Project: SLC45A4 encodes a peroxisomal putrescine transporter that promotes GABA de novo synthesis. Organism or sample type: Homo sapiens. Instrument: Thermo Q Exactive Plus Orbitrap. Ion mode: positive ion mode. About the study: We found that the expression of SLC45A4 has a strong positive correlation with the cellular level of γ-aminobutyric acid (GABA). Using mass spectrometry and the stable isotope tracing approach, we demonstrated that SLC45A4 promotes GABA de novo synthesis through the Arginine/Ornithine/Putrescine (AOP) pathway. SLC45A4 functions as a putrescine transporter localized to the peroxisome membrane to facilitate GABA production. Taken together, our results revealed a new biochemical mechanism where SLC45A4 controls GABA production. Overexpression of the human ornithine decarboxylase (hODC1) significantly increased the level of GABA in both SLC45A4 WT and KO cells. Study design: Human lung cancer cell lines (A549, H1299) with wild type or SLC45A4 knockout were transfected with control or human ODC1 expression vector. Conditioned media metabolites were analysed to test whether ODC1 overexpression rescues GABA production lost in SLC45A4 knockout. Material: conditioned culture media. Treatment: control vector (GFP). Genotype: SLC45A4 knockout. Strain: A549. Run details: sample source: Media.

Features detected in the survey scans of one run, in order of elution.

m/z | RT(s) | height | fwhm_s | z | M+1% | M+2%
222.062 | 1020 | 4.3e4 | 5 | - | - | -
272.170 | 1021 | 1.8e5 | 313 | - | - | -
211.095 | 1021 | 5.5e4 | 6 | - | - | -
680.443 | 1022 | 7.2e4 | 178 | - | - | -
173.129 | 1022 | 4.4e4 | 7 | - | - | -
187.144 | 1023 | 4.1e4 | 13 | - | - | -
176.092 | 1023 | 4.0e4 | 10 | - | - | -
246.170 | 1023 | 4.0e4 | 6 | - | - | -
606.370 | 1023 | 3.9e4 | 4 | - | - | -
266.123 | 1023 | 3.8e4 | 6 | - | - | -
89.071 | 1023 | 1.6e5 | 652 | - | - | -
186.995 | 1023 | 5.2e4 | 55 | - | - | -
231.084 | 1023 | 4.5e4 | 14 | - | - | -
126.055 | 1024 | 3.9e4 | 4 | - | - | -
126.066 | 1024 | 4.2e4 | 9 | - | - | -
142.939 | 1025 | 4.6e4 | 74 | - | - | -
376.211 | 1025 | 4.5e4 | 8 | - | - | -
196.133 | 1025 | 4.5e4 | 6 | - | - | -
87.067 | 1026 | 5.0e4 | 63 | - | - | -
151.087 | 1026 | 4.0e4 | 3 | - | - | -
143.082 | 1026 | 4.0e4 | 32 | - | - | -
150.091 | 1027 | 4.7e4 | 24 | - | - | -
211.096 | 1027 | 6.4e4 | 9 | - | - | -
206.129 | 1027 | 3.9e4 | 19 | - | - | -
184.097 | 1027 | 4.0e4 | 8 | - | - | -
200.989 | 1028 | 5.0e4 | 67 | - | - | -
203.053 | 1028 | 4.1e4 | 12 | - | - | -
316.197 | 1028 | 1.8e5 | 171 | - | - | -
218.139 | 1028 | 3.9e4 | 24 | - | - | -
164.930 | 1029 | 1.6e5 | 158 | - | - | -
107.071 | 1029 | 1.4e5 | 178 | - | - | -
393.265 | 1029 | 9.0e4 | 148 | - | - | -
219.123 | 1029 | 8.8e4 | 209 | - | - | -
282.118 | 1029 | 5.1e4 | 488 | - | - | -
283.175 | 1029 | 1.6e5 | 543 | - | - | -
197.089 | 1029 | 5.8e4 | 79 | - | - | -
211.096 | 1029 | 5.4e4 | 5 | - | - | -
141.102 | 1029 | 4.9e4 | 44 | - | - | -
433.284 | 1029 | 4.3e4 | 35 | - | - | -
198.185 | 1029 | 3.9e4 | 12 | - | - | -
178.022 | 1029 | 1.5e5 | 135 | - | - | -
360.223 | 1029 | 1.2e5 | 166 | - | - | -
266.160 | 1029 | 4.4e4 | 37 | - | - | -
451.288 | 1029 | 4.1e4 | 8 | - | - | -
166.052 | 1030 | 5.1e4 | 93 | - | - | -
432.281 | 1030 | 2.0e5 | 410 | - | - | -
161.081 | 1030 | 1.0e5 | 454 | - | - | -
202.107 | 1031 | 4.9e4 | 10 | - | - | -
256.264 | 1031 | 4.0e4 | 4 | - | - | -
261.131 | 1031 | 3.9e4 | 11 | - | - | -
124.040 | 1031 | 4.7e4 | 26 | - | - | -
247.004 | 1031 | 6.7e4 | 102 | - | - | -
376.211 | 1031 | 4.2e4 | 10 | - | - | -
180.095 | 1032 | 5.8e4 | 384 | - | - | -
182.082 | 1032 | 4.0e4 | 4 | - | - | -
371.316 | 1032 | 4.4e4 | 5 | - | - | -
191.103 | 1032 | 4.0e4 | 15 | - | - | -
213.153 | 1032 | 6.0e4 | 350 | - | - | -
144.927 | 1033 | 7.8e4 | 75 | - | - | -
222.005 | 1034 | 4.3e4 | 8 | - | - | -
451.288 | 1035 | 4.8e4 | 10 | - | - | -
227.212 | 1035 | 4.6e4 | 26 | - | - | -
211.096 | 1035 | 5.2e4 | 6 | - | - | -
564.359 | 1035 | 4.8e4 | 33 | - | - | -
231.084 | 1035 | 4.0e4 | 31 | - | - | -
183.113 | 1035 | 4.2e4 | 11 | - | - | -
206.129 | 1035 | 3.9e4 | 5 | - | - | -
150.113 | 1036 | 5.0e4 | 70 | - | - | -
222.062 | 1036 | 4.4e4 | 23 | - | - | -
159.076 | 1036 | 4.1e4 | 7 | - | - | -
276.196 | 1037 | 4.1e4 | 4 | - | - | -
404.249 | 1037 | 7.3e4 | 160 | - | - | -
606.369 | 1037 | 4.1e4 | 24 | - | - | -
256.264 | 1039 | 3.9e4 | 5 | - | - | -
216.160 | 1040 | 4.1e4 | 4 | - | - | -
139.075 | 1040 | 4.0e4 | 28 | - | - | -
206.027 | 1040 | 5.9e4 | 92 | - | - | -
211.096 | 1040 | 5.7e4 | 8 | - | - | -
241.105 | 1040 | 4.4e4 | 10 | - | - | -
123.117 | 1040 | 4.0e4 | 8 | - | - | -
437.792 | 1040 | 4.8e4 | 4 | - | - | -
134.118 | 1040 | 4.8e4 | 53 | - | - | -
429.275 | 1040 | 4.6e4 | 19 | - | - | -
266.124 | 1040 | 3.9e4 | 6 | - | - | -
473.301 | 1041 | 4.1e4 | 6 | - | - | -
150.091 | 1041 | 4.3e4 | 20 | - | - | -
249.073 | 1041 | 4.1e4 | 17 | - | - | -
416.286 | 1042 | 9.2e4 | 184 | - | - | -
399.249 | 1042 | 4.4e4 | 5 | - | - | -
548.364 | 1042 | 1.1e5 | 267 | - | - | -
169.127 | 1042 | 1.0e5 | 572 | - | - | -
420.279 | 1042 | 4.2e4 | 14 | - | - | -
96.045 | 1043 | 1.2e5 | 732 | - | - | -
199.046 | 1043 | 4.4e4 | 19 | - | - | -
276.196 | 1043 | 3.9e4 | 3 | - | - | -
183.062 | 1044 | 4.1e4 | 15 | - | - | -
211.096 | 1045 | 5.6e4 | 10 | - | - | -
302.196 | 1045 | 4.3e4 | 41 | - | - | -
181.134 | 1045 | 4.2e4 | 46 | - | - | -
302.269 | 1045 | 3.9e4 | 20 | - | - | -
476.307 | 1046 | 1.3e5 | 345 | - | - | -
399.249 | 1046 | 4.7e4 | 3 | - | - | -
225.110 | 1046 | 3.9e4 | 16 | - | - | -
194.139 | 1046 | 4.2e4 | 23 | - | - | -
211.096 | 1048 | 5.6e4 | 10 | - | - | -
200.968 | 1050 | 3.9e4 | 9 | - | - | -
564.359 | 1052 | 4.6e4 | 39 | - | - | -
433.284 | 1052 | 4.2e4 | 32 | - | - | -
194.139 | 1052 | 4.0e4 | 11 | - | - | -
280.954 | 1052 | 4.6e4 | 27 | - | - | -
241.105 | 1052 | 4.1e4 | 12 | - | - | -
162.113 | 1052 | 4.0e4 | 13 | - | - | -
606.370 | 1052 | 4.4e4 | 3 | - | - | -
407.262 | 1052 | 4.0e4 | 5 | - | - | -
184.889 | 1053 | 4.4e4 | 57 | - | - | -
133.086 | 1054 | 2.1e5 | 651 | - | - | -
201.073 | 1054 | 5.6e4 | 125 | - | - | -
200.023 | 1054 | 5.7e4 | 49 | - | - | -
255.120 | 1054 | 4.7e4 | 45 | - | - | -
173.129 | 1054 | 3.9e4 | 15 | - | - | -
120.102 | 1055 | 4.3e4 | 16 | - | - | -
191.103 | 1055 | 3.9e4 | 20 | - | - | -
196.133 | 1055 | 4.3e4 | 10 | - | - | -
200.968 | 1055 | 4.1e4 | 8 | - | - | -
451.288 | 1055 | 4.0e4 | 6 | - | - | -
437.792 | 1056 | 4.6e4 | 3 | - | - | -
205.107 | 1057 | 4.1e4 | 16 | - | - | -
371.252 | 1057 | 5.9e4 | 128 | - | - | -
227.139 | 1057 | 1.4e5 | 177 | - | - | -
520.333 | 1058 | 7.9e4 | 281 | - | - | -
211.096 | 1058 | 5.7e4 | 8 | - | - | -
100.087 | 1058 | 4.5e4 | 41 | - | - | -
301.205 | 1059 | 1.1e5 | 357 | - | - | -
327.201 | 1059 | 4.7e4 | 55 | - | - | -
151.087 | 1059 | 4.4e4 | 4 | - | - | -
176.092 | 1059 | 3.9e4 | 4 | - | - | -
460.312 | 1059 | 1.1e5 | 210 | - | - | -
244.166 | 1059 | 6.8e4 | 74 | - | - | -
119.082 | 1059 | 5.7e4 | 89 | - | - | -
222.005 | 1059 | 4.4e4 | 24 | - | - | -
218.139 | 1059 | 3.8e4 | 17 | - | - | -
266.160 | 1059 | 4.3e4 | 11 | - | - | -
143.082 | 1060 | 4.0e4 | 5 | - | - | -
116.090 | 1060 | 8.3e4 | 78 | - | - | -
437.792 | 1061 | 3.9e4 | 7 | - | - | -
724.469 | 1061 | 4.4e4 | 29 | - | - | -
392.287 | 1062 | 3.8e4 | 2 | - | - | -
211.096 | 1064 | 5.4e4 | 5 | - | - | -
241.105 | 1064 | 3.9e4 | 4 | - | - | -
345.231 | 1065 | 8.8e4 | 285 | - | - | -
288.253 | 1065 | 4.0e4 | 9 | - | - | -
217.118 | 1066 | 4.4e4 | 36 | - | - | -
302.269 | 1066 | 5.8e4 | 34 | - | - | -
173.129 | 1066 | 4.1e4 | 11 | - | - | -
503.330 | 1067 | 4.1e4 | 6 | - | - | -
392.264 | 1067 | 9.0e4 | 80 | - | - | -
139.075 | 1068 | 4.2e4 | 10 | - | - | -
406.280 | 1069 | 1.1e5 | 52 | - | - | -
264.253 | 1069 | 7.7e4 | 37 | - | - | -
214.144 | 1069 | 7.6e4 | 178 | - | - | -
240.131 | 1069 | 7.5e4 | 69 | - | - | -
247.227 | 1069 | 6.9e4 | 145 | - | - | -
370.244 | 1069 | 6.1e4 | 233 | - | - | -
372.259 | 1069 | 5.9e4 | 196 | - | - | -
344.207 | 1069 | 4.9e4 | 35 | - | - | -
233.099 | 1069 | 4.8e4 | 102 | - | - | -
272.258 | 1069 | 4.6e4 | 55 | - | - | -
154.086 | 1069 | 4.2e4 | 29 | - | - | -
206.129 | 1069 | 3.8e4 | 16 | - | - | -
168.102 | 1069 | 8.0e4 | 677 | - | - | -
240.180 | 1069 | 5.9e4 | 290 | - | - | -
278.211 | 1069 | 5.3e4 | 124 | - | - | -
227.175 | 1069 | 5.3e4 | 60 | - | - | -
284.295 | 1069 | 4.5e4 | 8 | - | - | -
206.067 | 1069 | 4.3e4 | 3 | - | - | -
186.953 | 1069 | 4.1e4 | 9 | - | - | -
250.179 | 1070 | 4.5e4 | 13 | - | - | -
354.264 | 1070 | 4.5e4 | 77 | - | - | -
209.154 | 1070 | 4.3e4 | 7 | - | - | -
444.380 | 1070 | 4.2e4 | 2 | - | - | -
94.066 | 1070 | 4.0e4 | 4 | - | - | -
226.180 | 1071 | 1.7e5 | 552 | - | - | -
180.159 | 1071 | 4.4e4 | 24 | - | - | -
163.133 | 1071 | 1.9e5 | 172 | - | - | -
123.081 | 1071 | 9.6e4 | 162 | - | - | -
211.097 | 1071 | 7.8e4 | 19 | - | - | -
256.154 | 1071 | 6.6e4 | 147 | - | - | -
228.150 | 1071 | 6.5e4 | 32 | - | - | -
304.285 | 1072 | 1.1e5 | 28 | - | - | -
222.062 | 1072 | 5.0e4 | 190 | - | - | -
211.133 | 1072 | 4.7e4 | 18 | - | - | -
181.122 | 1072 | 4.3e4 | 23 | - | - | -
230.248 | 1072 | 1.1e5 | 27 | - | - | -
227.212 | 1072 | 5.6e4 | 37 | - | - | -
214.180 | 1072 | 4.7e4 | 24 | - | - | -
103.039 | 1072 | 4.3e4 | 4 | - | - | -
114.067 | 1072 | 3.9e4 | 6 | - | - | -
244.227 | 1073 | 6.1e4 | 102 | - | - | -
399.178 | 1073 | 4.6e4 | 103 | - | - | -
197.128 | 1073 | 4.3e4 | 52 | - | - | -
